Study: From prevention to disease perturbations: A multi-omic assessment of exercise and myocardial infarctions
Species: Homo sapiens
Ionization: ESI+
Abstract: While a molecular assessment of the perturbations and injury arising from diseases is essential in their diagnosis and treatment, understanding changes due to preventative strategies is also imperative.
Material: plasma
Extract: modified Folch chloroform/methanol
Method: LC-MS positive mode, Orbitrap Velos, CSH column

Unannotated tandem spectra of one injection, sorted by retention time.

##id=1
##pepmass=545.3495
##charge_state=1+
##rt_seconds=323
ProductMz | height
527.2319 | 100
485.1992 | 75
528.1672 | 47
425.2929 | 30
503.1642 | 27
250.0728 | 27
487.3119 | 23
457.1812 | 23
324.2143 | 23
486.5260 | 22
482.1560 | 17
224.2055 | 17
463.0071 | 15
535.8498 | 15
489.2902 | 15
356.3181 | 14
433.3636 | 13
524.3309 | 13

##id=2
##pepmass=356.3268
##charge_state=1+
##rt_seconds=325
ProductMz | height
318.2388 | 100
249.7942 | 32
274.8249 | 31
330.3175 | 30
90.0374 | 29

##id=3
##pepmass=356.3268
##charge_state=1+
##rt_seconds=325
ProductMz | height
318.3318 | 100
338.2896 | 67
339.2801 | 48
296.0311 | 36
314.9291 | 26
264.2208 | 24
298.1632 | 23
180.8626 | 22
297.0678 | 21
334.7495 | 19
312.9846 | 17
300.2437 | 16
332.9612 | 16
255.1393 | 16
227.1892 | 15
347.8571 | 15
320.2544 | 13
324.2541 | 13

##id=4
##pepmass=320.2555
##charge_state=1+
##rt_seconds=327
ProductMz | height
263.0112 | 100
264.0934 | 30
302.3309 | 6

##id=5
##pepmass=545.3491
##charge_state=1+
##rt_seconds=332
ProductMz | height
485.0847 | 100
526.3765 | 63
528.2014 | 39
487.3900 | 38
501.3331 | 32
498.6028 | 27
500.5707 | 23
509.3289 | 19
507.0121 | 18
527.3034 | 18
184.9753 | 17
502.8563 | 17
371.2150 | 17
220.1164 | 14
446.9447 | 13
530.0433 | 12
357.2045 | 12
476.0600 | 12

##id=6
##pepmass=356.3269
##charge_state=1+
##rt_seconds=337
ProductMz | height
338.3294 | 100
339.1366 | 75
318.2131 | 42
296.9723 | 32
314.1657 | 21
296.1523 | 18
314.9685 | 17
318.9870 | 15
340.8878 | 15
168.1409 | 14
212.1779 | 14
190.1786 | 14
156.1769 | 14
299.1783 | 13
337.3881 | 12
324.2826 | 11
244.1625 | 10
256.0735 | 10

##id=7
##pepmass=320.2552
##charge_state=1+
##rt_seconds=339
ProductMz | height
263.0879 | 100
264.0497 | 34

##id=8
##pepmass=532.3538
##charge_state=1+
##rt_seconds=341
ProductMz | height
375.1721 | 100
431.2346 | 86
487.2971 | 32
532.3541 | 6
319.1091 | 4

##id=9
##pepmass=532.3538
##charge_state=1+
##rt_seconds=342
ProductMz | height
487.2852 | 100
431.2200 | 24
487.9223 | 3

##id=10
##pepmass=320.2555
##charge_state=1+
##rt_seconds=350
ProductMz | height
263.0274 | 100
264.0297 | 34

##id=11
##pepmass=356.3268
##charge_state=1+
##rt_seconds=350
ProductMz | height
338.2990 | 100
318.3244 | 46
256.2293 | 33
199.1721 | 33
255.1921 | 24
297.2437 | 22
296.2155 | 22
266.2521 | 21
264.3031 | 21
314.2913 | 21
299.3318 | 20
339.3354 | 19
310.2507 | 19
269.0580 | 16
327.2437 | 14
201.9739 | 13
298.2025 | 13
281.2681 | 13

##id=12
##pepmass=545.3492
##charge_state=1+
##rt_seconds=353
ProductMz | height
526.3183 | 100
527.4700 | 67
184.1378 | 32
485.2325 | 14
186.1342 | 11
525.3549 | 8
185.2133 | 8
487.4762 | 8
257.9054 | 7
484.2181 | 6
483.1986 | 6
456.2627 | 6
460.1964 | 6
499.3875 | 5
431.5108 | 5
444.4997 | 5
299.2636 | 4
524.4308 | 4

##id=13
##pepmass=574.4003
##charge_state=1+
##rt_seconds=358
ProductMz | height
455.2571 | 100
487.3445 | 47
556.4890 | 46
488.3639 | 42
481.1044 | 22
473.3167 | 21
516.4047 | 13
515.3127 | 11
555.3870 | 8
449.1667 | 8
529.3428 | 8
280.2130 | 7
557.5297 | 6
531.7803 | 6
385.3910 | 5
343.3550 | 5
450.3101 | 5
498.2892 | 4

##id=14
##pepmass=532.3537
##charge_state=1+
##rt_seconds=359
ProductMz | height
375.1722 | 100
431.2347 | 87
487.2974 | 31
532.3555 | 6
319.1102 | 4

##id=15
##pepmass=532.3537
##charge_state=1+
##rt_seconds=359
ProductMz | height
487.2463 | 100
431.2032 | 22
487.9749 | 2

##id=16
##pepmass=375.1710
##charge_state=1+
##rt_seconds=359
ProductMz | height
319.1094 | 100
375.1723 | 61
263.0469 | 48

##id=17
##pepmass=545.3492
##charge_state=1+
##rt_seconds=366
ProductMz | height
483.2792 | 100
484.1717 | 92
184.0576 | 66
527.4741 | 56
526.5010 | 44
487.0891 | 34
266.2676 | 28
489.3005 | 17
528.3922 | 13
485.1152 | 12
505.3144 | 10
499.4950 | 9
460.0830 | 8
283.0576 | 7
327.0619 | 7
503.2512 | 7
179.0154 | 7
469.0818 | 6

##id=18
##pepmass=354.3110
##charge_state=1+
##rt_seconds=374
ProductMz | height
336.1502 | 100
116.0410 | 71
308.3139 | 45
337.2654 | 41
318.1447 | 21
103.0303 | 15
280.3179 | 13
319.2761 | 11
295.3704 | 10
171.2124 | 10
267.0784 | 9
279.2906 | 9
90.0991 | 8
311.8565 | 8
175.1764 | 7
321.3265 | 7
325.3399 | 7
298.1890 | 6

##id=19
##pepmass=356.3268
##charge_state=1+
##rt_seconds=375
ProductMz | height
339.2358 | 100
300.1147 | 23
320.2249 | 19
279.2801 | 9
227.1937 | 7
321.1853 | 7
299.2267 | 6
297.0865 | 5
296.2728 | 5
173.1033 | 5
340.9095 | 4
271.1133 | 4
293.2094 | 3
181.0052 | 3
241.2137 | 3
269.1427 | 2
312.9840 | 2
284.9475 | 2

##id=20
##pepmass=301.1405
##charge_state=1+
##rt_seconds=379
ProductMz | height
283.2115 | 100
265.2176 | 37
284.3080 | 12
282.2842 | 10
245.1505 | 8
241.0594 | 8
240.1465 | 7
112.1115 | 4
259.0423 | 4
247.0822 | 4
209.0885 | 4
273.2781 | 4
219.1428 | 3
263.3029 | 3
186.0409 | 3
227.2112 | 3
158.9127 | 3

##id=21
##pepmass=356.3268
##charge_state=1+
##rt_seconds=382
ProductMz | height
320.2556 | 100
116.0706 | 15
268.0000 | 14
286.0089 | 12
266.9974 | 6
117.0736 | 5
238.9027 | 4
109.9952 | 4
299.7619 | 4
302.3325 | 4
217.8483 | 4
138.8682 | 4
285.0015 | 3

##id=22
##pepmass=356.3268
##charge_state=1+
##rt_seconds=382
ProductMz | height
320.2294 | 100
339.3349 | 23
338.2499 | 12
337.2285 | 8
227.1947 | 7
299.0579 | 6
298.3073 | 6
268.0308 | 5
267.3334 | 5
281.3146 | 5
255.0600 | 5
265.3334 | 3
266.1627 | 3
297.2819 | 3
263.2278 | 3
116.0247 | 3
165.0091 | 3
285.8464 | 2

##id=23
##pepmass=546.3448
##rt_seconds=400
ProductMz | height
184.0733 | 100
104.1068 | 39
185.0769 | 25
527.3326 | 20
546.3453 | 12
105.1100 | 9
186.0777 | 7
528.3356 | 6

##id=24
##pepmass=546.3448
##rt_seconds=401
ProductMz | height
527.3589 | 100
184.0755 | 21
528.2902 | 11
185.0615 | 6

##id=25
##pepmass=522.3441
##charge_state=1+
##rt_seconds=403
ProductMz | height
184.0733 | 100
104.1067 | 38
185.0769 | 31
186.0775 | 14
522.3454 | 13
105.1100 | 10
503.3325 | 8
504.3350 | 7

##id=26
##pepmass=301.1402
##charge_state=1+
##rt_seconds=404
ProductMz | height
282.3059 | 100
283.2285 | 92
265.2478 | 38
209.1834 | 21
247.3124 | 15
227.2083 | 14
284.3185 | 13
240.2245 | 10
245.2557 | 9
199.2463 | 6
263.2894 | 3
212.1657 | 3

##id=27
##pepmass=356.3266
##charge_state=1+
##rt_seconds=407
ProductMz | height
338.2921 | 100
282.1998 | 75
339.1813 | 66
300.0387 | 48
118.1185 | 43
356.3260 | 41
311.1353 | 33
266.1853 | 22
180.1558 | 18
134.0298 | 16
246.3037 | 16
164.2129 | 13
309.2961 | 13
320.3188 | 12
109.0884 | 11
255.9653 | 10
208.9772 | 10
165.1573 | 9

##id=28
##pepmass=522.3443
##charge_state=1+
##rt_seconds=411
ProductMz | height
184.0733 | 100
104.1067 | 42
185.0768 | 35
186.0775 | 20
522.3453 | 18
105.1100 | 11
504.3351 | 9
503.3306 | 4

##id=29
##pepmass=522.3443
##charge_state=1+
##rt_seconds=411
ProductMz | height
503.2867 | 100
504.2877 | 55
184.0442 | 31
185.0553 | 10
186.1271 | 3

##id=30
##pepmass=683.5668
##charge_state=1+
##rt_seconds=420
ProductMz | height
625.3533 | 100
294.2099 | 80
280.1972 | 46
607.3269 | 43
198.1004 | 40
172.0950 | 27
354.3008 | 26
210.0846 | 24
296.1505 | 23
228.0941 | 20
386.2863 | 18
269.1106 | 17
256.1219 | 16
292.1761 | 13
276.2162 | 13
277.2265 | 12
286.2292 | 11
212.1183 | 10

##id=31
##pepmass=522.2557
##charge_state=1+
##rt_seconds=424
ProductMz | height
461.2040 | 100
184.0733 | 85
522.2566 | 61
104.1067 | 32
185.0769 | 24
167.9797 | 21
186.0776 | 13
105.1101 | 9
503.5010 | 5
504.3372 | 5
462.2559 | 4
503.3335 | 4
479.2137 | 4
146.9820 | 3
437.2064 | 3
457.4043 | 3
185.9902 | 3
265.2704 | 3

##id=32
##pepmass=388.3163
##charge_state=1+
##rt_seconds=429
ProductMz | height
371.2034 | 100
347.2234 | 35
332.1654 | 19
328.2542 | 15
296.2111 | 11
371.8432 | 11
240.0850 | 8
244.2643 | 7
260.2526 | 7
274.1273 | 7
343.2401 | 6
316.1191 | 6
330.3303 | 5
352.4089 | 5
129.0988 | 4
325.3374 | 4
329.0582 | 4
245.9842 | 4

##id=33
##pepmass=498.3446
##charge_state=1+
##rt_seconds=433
ProductMz | height
184.0571 | 100
479.3177 | 94
480.3263 | 71
185.0377 | 36
186.0443 | 16
498.3473 | 3
478.3586 | 3
104.1146 | 2

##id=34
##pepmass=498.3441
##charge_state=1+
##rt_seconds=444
ProductMz | height
479.3493 | 100
184.1406 | 29
480.1803 | 21
185.0585 | 9

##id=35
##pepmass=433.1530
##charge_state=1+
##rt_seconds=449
ProductMz | height
377.1260 | 100
433.1566 | 44
335.1866 | 32
321.0069 | 27
279.1282 | 26
245.0088 | 11
215.1690 | 10
223.0577 | 9
271.2258 | 5
159.0882 | 3

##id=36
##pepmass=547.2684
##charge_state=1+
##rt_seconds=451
ProductMz | height
184.0733 | 100
104.1067 | 43
185.0768 | 11
529.3478 | 6
293.1788 | 5
105.1100 | 5
528.3450 | 4

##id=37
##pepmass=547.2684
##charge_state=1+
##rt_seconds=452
ProductMz | height
528.3436 | 100
529.3450 | 60
184.0428 | 34
491.2551 | 14
530.3542 | 7
293.2189 | 6
487.2773 | 3
185.0545 | 2

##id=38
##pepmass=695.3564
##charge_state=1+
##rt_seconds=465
ProductMz | height
637.3884 | 100
638.8203 | 32
677.6636 | 32
184.0848 | 29
687.0703 | 29
660.3300 | 25
593.2621 | 23
657.3974 | 21
659.2963 | 21
522.4275 | 18
639.5208 | 13
635.1307 | 13
475.3665 | 12
678.7607 | 12
686.1501 | 12
668.7866 | 11
646.3331 | 10
619.4564 | 10

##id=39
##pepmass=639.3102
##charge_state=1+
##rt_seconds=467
ProductMz | height
583.2487 | 100
582.2459 | 38
527.1863 | 30
526.1840 | 19
639.3115 | 16
394.0899 | 9
395.0917 | 7
393.0865 | 6
338.0272 | 4
337.0235 | 4
525.1812 | 3
581.2441 | 3
471.1242 | 3
470.1221 | 3
339.0289 | 3

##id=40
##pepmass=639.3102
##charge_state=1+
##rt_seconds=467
ProductMz | height
582.3457 | 100
583.1746 | 45
581.5847 | 20
526.1709 | 3

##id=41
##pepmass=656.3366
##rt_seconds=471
ProductMz | height
639.2662 | 100
638.4611 | 18
597.2505 | 7
600.2797 | 5
506.0823 | 3
620.4057 | 2

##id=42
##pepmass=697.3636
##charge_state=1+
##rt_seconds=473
ProductMz | height
637.4100 | 100
659.3559 | 41
688.4382 | 26
639.2784 | 16
638.4657 | 16
660.4484 | 16
679.6372 | 14
184.0810 | 10
594.2297 | 8
564.4819 | 6
678.4676 | 5
666.3945 | 5
530.4412 | 5
645.3735 | 5
641.1733 | 5
277.1428 | 4
680.7089 | 4
675.3326 | 4

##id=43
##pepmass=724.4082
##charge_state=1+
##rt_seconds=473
ProductMz | height
638.3573 | 100
637.3765 | 21
706.5648 | 14
707.5262 | 13
666.2486 | 5
688.3282 | 5
639.2817 | 3
716.1196 | 3
660.3748 | 3
659.3297 | 2
603.0112 | 2
663.2386 | 2
654.8933 | 2
449.3030 | 2

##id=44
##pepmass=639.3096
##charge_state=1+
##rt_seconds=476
ProductMz | height
583.2482 | 100
582.2453 | 36
527.1860 | 29
526.1834 | 19
639.3107 | 16
394.0895 | 9
395.0916 | 7
393.0866 | 6
525.1757 | 4
338.0270 | 3
337.0230 | 3
581.2426 | 3
470.1204 | 3
471.1232 | 2
339.0287 | 2

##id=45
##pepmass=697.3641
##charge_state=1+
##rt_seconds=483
ProductMz | height
369.2099 | 100
325.2114 | 40
343.1941 | 31
319.1940 | 6
612.3198 | 3
309.2785 | 3
376.7691 | 3
460.8294 | 3
582.5612 | 2
308.3437 | 2
396.8255 | 2
464.1887 | 2
293.0315 | 2
613.3961 | 2

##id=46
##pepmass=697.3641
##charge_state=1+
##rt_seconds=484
ProductMz | height
369.1655 | 100
639.5629 | 82
637.3005 | 42
638.5209 | 37
679.5059 | 35
325.2336 | 29
417.1737 | 22
680.5085 | 21
612.3333 | 11
589.5663 | 9
343.2155 | 9
665.5223 | 8
661.4413 | 8
634.3023 | 8
615.3167 | 7
455.0620 | 7
555.4207 | 7
354.3431 | 6

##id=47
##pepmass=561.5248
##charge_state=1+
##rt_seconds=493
ProductMz | height
281.2373 | 100
282.2389 | 54
280.2496 | 50
543.4412 | 36
542.4954 | 22
264.2290 | 15
525.5417 | 12
524.4996 | 10
265.3344 | 9
263.2646 | 9
246.1943 | 8
544.3645 | 7
421.5128 | 7
245.1862 | 5
247.2932 | 5
449.4682 | 4
476.2815 | 4
506.4601 | 4

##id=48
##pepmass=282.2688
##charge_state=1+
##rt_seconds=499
ProductMz | height
264.2636 | 100
246.2561 | 43
265.2327 | 32
247.2049 | 13
263.2786 | 5
222.2439 | 3
185.1890 | 3
166.1732 | 2
128.0719 | 2
156.1009 | 2

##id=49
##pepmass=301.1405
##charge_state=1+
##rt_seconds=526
ProductMz | height
301.1416 | 100
245.0784 | 1

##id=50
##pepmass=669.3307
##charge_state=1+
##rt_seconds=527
ProductMz | height
369.1827 | 100
613.2688 | 97
557.2068 | 57
669.3293 | 42
313.1201 | 30
181.0262 | 18
283.1096 | 12
245.0940 | 8
501.1443 | 4
383.1985 | 4
353.1879 | 3
189.0313 | 3
339.1725 | 3
227.0471 | 2

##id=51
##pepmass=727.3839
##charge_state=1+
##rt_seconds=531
ProductMz | height
727.3892 | 100
669.4780 | 53
668.5655 | 34
709.5333 | 28
691.5302 | 27
641.5561 | 26
667.4623 | 20
642.3811 | 18
710.4977 | 17
708.4857 | 15
573.4911 | 15
471.2638 | 14
377.2719 | 8
611.3314 | 8
689.5492 | 8
574.4496 | 7
645.1178 | 6
643.1470 | 5

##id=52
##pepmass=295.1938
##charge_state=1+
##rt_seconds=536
ProductMz | height
277.2550 | 100
263.2523 | 79
278.2342 | 26
259.1670 | 11
260.2668 | 10
137.0540 | 10
249.1788 | 8
179.1374 | 8
185.1694 | 7
171.1360 | 7
207.2499 | 7
193.0741 | 6
237.2738 | 5
199.1521 | 5
170.1201 | 5
253.2375 | 4
241.2235 | 4
239.2415 | 4

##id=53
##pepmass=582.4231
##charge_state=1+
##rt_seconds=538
ProductMz | height
184.0732 | 100
104.1067 | 82
524.3710 | 75
506.3616 | 25
283.2627 | 20
526.1814 | 16
337.0238 | 8
393.0844 | 8
526.2572 | 6
537.5392 | 6
492.8685 | 5
394.0910 | 5
184.9561 | 4
195.9558 | 4

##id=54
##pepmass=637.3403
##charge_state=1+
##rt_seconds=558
ProductMz | height
353.1877 | 100
637.3455 | 85
581.2256 | 61
581.2993 | 47
525.1707 | 29
165.0311 | 15
393.0863 | 14
297.1250 | 13
525.2365 | 12
241.0625 | 8
337.0241 | 6
398.2824 | 5
469.1135 | 3
399.2778 | 3
229.0993 | 3
397.2794 | 2
147.1167 | 2
355.2155 | 2

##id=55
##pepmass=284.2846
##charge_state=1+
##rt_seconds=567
ProductMz | height
266.2542 | 100
248.2658 | 61
213.2307 | 3
199.2328 | 3
227.2322 | 3
178.1960 | 3
150.1907 | 3
192.2094 | 2
267.1952 | 2
185.2225 | 2
128.1635 | 2
142.1843 | 2
157.1865 | 2

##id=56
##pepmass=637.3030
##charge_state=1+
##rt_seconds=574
ProductMz | height
581.1855 | 100
356.1734 | 67
393.0517 | 34
525.2223 | 15
336.9792 | 11
469.0869 | 10
412.9870 | 4
581.8547 | 3
601.5413 | 3
449.1739 | 3

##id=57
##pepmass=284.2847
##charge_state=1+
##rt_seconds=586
ProductMz | height
266.2561 | 100
248.3036 | 57
213.2654 | 3
227.2601 | 3
185.2401 | 2
192.2485 | 2

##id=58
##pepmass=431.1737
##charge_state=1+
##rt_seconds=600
ProductMz | height
375.0848 | 100
161.0340 | 83
318.9909 | 52
311.3176 | 45
225.0293 | 36
320.8947 | 28
335.1318 | 23
413.3217 | 19
179.0347 | 16
395.2523 | 9
312.3102 | 9
372.8905 | 7
371.2549 | 7
255.0840 | 7
412.6513 | 6
215.1041 | 5
243.0856 | 5
414.3515 | 4

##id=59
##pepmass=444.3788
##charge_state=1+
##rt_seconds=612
ProductMz | height
388.1175 | 100
128.9532 | 83
325.3289 | 66
310.2127 | 65
300.1415 | 34
341.0158 | 30
357.0068 | 29
208.1967 | 20
191.1058 | 20
249.9564 | 20
318.3760 | 19
309.2186 | 19
102.8512 | 15

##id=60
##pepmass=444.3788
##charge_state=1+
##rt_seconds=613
ProductMz | height
427.2636 | 100
384.1810 | 86
324.2837 | 64
359.0863 | 52
426.3283 | 50
385.2885 | 36
386.6978 | 27
388.0969 | 22
403.0070 | 19
359.9719 | 19
341.0115 | 18
401.0198 | 16
425.4477 | 14
207.1779 | 14
356.2530 | 14
222.0654 | 13
413.8283 | 12
400.2950 | 12

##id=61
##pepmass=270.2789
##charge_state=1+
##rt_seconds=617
ProductMz | height
228.1913 | 100
252.2758 | 21
253.2024 | 9
209.9991 | 6
200.0453 | 4
229.2477 | 3
210.9374 | 3
212.1538 | 3
224.2614 | 2

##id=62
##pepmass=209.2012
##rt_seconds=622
ProductMz | height
149.0302 | 100
190.9926 | 92
167.0083 | 51
139.1671 | 16
153.1487 | 6
192.0553 | 4

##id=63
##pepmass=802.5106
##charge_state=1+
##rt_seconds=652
ProductMz | height
717.4272 | 100
784.8334 | 39
743.5843 | 31
433.3957 | 25
718.2799 | 21
744.5692 | 20
720.9750 | 20
742.4286 | 19
784.0589 | 16
785.6558 | 15
753.6053 | 15
766.0875 | 15
584.3828 | 13
489.8316 | 12
701.1234 | 12
636.6343 | 11
283.2788 | 9
700.3165 | 9

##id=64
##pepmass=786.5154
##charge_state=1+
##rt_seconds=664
ProductMz | height
568.3497 | 100
350.2219 | 49
768.3682 | 22
433.4820 | 19
701.1349 | 19
728.5780 | 15
727.6634 | 15
769.6466 | 14
629.5825 | 13
219.2350 | 9
502.1544 | 8
730.4143 | 7
184.1362 | 7
710.5657 | 6
480.8605 | 5
734.5519 | 5
750.3751 | 5
668.7205 | 5

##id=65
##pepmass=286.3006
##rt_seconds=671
ProductMz | height
284.6708 | 100
88.1744 | 4
102.2001 | 3

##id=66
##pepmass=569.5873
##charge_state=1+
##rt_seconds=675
ProductMz | height
285.2768 | 100
286.2635 | 53
284.2715 | 52
551.3970 | 3

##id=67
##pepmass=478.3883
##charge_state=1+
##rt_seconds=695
ProductMz | height
460.2646 | 100
405.3224 | 94
461.3298 | 84
478.3855 | 68
213.0520 | 39
419.0969 | 34
392.9347 | 32
415.2304 | 28
418.2125 | 28
435.2073 | 25
421.0503 | 16
420.1623 | 15
393.8581 | 12
442.3843 | 10
417.0141 | 10
168.0888 | 8
309.2019 | 8
363.1716 | 8

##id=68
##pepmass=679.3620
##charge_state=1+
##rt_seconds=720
ProductMz | height
661.5809 | 100
662.5481 | 68
621.2953 | 33
633.5937 | 26
622.4888 | 25
623.3281 | 17
619.3787 | 17
423.1078 | 17
635.6170 | 15
637.7867 | 14
560.4488 | 14
581.4894 | 14
597.4426 | 12
529.4540 | 10
535.2750 | 10
670.6305 | 10
549.5233 | 8
677.7524 | 8

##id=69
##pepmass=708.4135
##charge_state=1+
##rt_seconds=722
ProductMz | height
622.2989 | 100
621.3325 | 74
668.6368 | 12
690.5840 | 12
691.5243 | 7
650.5380 | 6
625.3972 | 6
371.1710 | 6
672.6183 | 5
641.2675 | 4
620.4233 | 4
284.1239 | 4
587.4691 | 4
308.3287 | 4
320.3400 | 4
622.9248 | 3
627.4535 | 3
588.3740 | 3

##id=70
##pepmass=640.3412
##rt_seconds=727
ProductMz | height
623.4343 | 100
584.3315 | 34
434.2099 | 23
433.2188 | 14
583.2991 | 11
331.0497 | 11
387.2989 | 8
388.2602 | 7
555.1357 | 6
603.4651 | 6
621.4078 | 4
579.6390 | 4
622.3434 | 4
624.2522 | 3
205.0378 | 3
581.9320 | 3
509.7500 | 2
332.3105 | 2

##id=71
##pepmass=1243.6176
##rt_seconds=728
ProductMz | height
622.3390 | 100
621.3328 | 69
623.3885 | 66
509.2497 | 4
567.2200 | 4
565.5778 | 3
566.4222 | 3
510.4332 | 2

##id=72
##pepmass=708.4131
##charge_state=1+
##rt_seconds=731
ProductMz | height
622.2162 | 100
621.2963 | 48
623.3188 | 27
690.2448 | 22
663.5793 | 11
625.5013 | 11
672.4523 | 9
649.6749 | 8
352.8300 | 8
272.2288 | 7
626.2889 | 6
693.1714 | 6
396.4272 | 5
689.2930 | 5
523.5191 | 5
706.8943 | 5
544.6582 | 5
648.6918 | 4

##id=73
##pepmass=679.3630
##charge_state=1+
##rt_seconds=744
ProductMz | height
662.5010 | 100
661.3769 | 54
621.4458 | 45
619.4424 | 24
620.6123 | 17
594.0692 | 16
596.6649 | 11
509.6194 | 11
643.2904 | 10
473.2869 | 7
616.0992 | 7
623.2419 | 6
561.5115 | 6
599.8864 | 6
618.7115 | 5
597.4630 | 5
547.2556 | 5
644.4789 | 5

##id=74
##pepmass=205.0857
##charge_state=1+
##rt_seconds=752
ProductMz | height
164.9203 | 100
187.0311 | 85
205.0865 | 70
142.0775 | 43
126.8302 | 24
138.1694 | 21
177.0937 | 20
114.9611 | 18
